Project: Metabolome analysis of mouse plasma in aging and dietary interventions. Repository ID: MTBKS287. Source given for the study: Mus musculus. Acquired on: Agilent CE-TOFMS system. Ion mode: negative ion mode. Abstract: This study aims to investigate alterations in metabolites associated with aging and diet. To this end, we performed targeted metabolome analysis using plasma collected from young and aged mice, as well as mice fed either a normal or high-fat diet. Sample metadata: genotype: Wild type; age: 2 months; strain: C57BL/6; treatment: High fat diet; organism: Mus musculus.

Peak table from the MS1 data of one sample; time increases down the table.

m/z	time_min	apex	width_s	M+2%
92.313	18.41	2.5e3	4	-
121.291	18.41	2.2e3	5	-
58.937	18.42	4.8e3	5	-
58.615	18.42	3.9e3	7	-
61.263	18.42	2.2e3	5	-
92.571	18.42	1.4e3	5	-
120.887	18.43	2.9e3	7	-
194.983	18.43	1.7e3	6	-
121.727	18.43	1.7e3	7	-
122.046	18.44	2.7e3	8	-
118.400	18.44	2.0e3	5	-
61.838	18.44	1.4e3	7	-
92.503	18.45	1.8e3	5	-
106.021	18.45	1.7e3	18	-
119.987	18.47	6.8e3	6	-
58.527	18.48	2.5e3	5	-
61.436	18.48	1.9e3	7	-
152.064	18.48	1.4e3	9	-
121.342	18.49	2.1e3	7	-
121.508	18.49	2.0e3	7	-
121.458	18.49	1.9e3	7	-
94.991	18.49	1.6e3	30	-
61.792	18.49	1.5e3	5	-
120.415	18.50	4.7e3	5	-
121.534	18.50	1.9e3	5	-
92.162	18.52	4.7e3	11	-
61.190	18.53	2.3e3	6	-
123.993	18.53	1.8e3	9	-
61.344	18.54	2.0e3	6	-
59.931	18.55	7.7e3	5	-
60.876	18.55	2.8e3	7	-
61.285	18.55	2.2e3	6	-
58.972	18.57	4.6e3	10	-
58.802	18.57	4.4e3	7	-
123.989	18.57	1.9e3	8	-
60.292	18.58	5.3e3	3	-
58.758	18.58	4.5e3	8	-
92.314	18.58	2.8e3	4	-
118.248	18.58	2.1e3	5	-
194.988	18.58	1.9e3	33	-
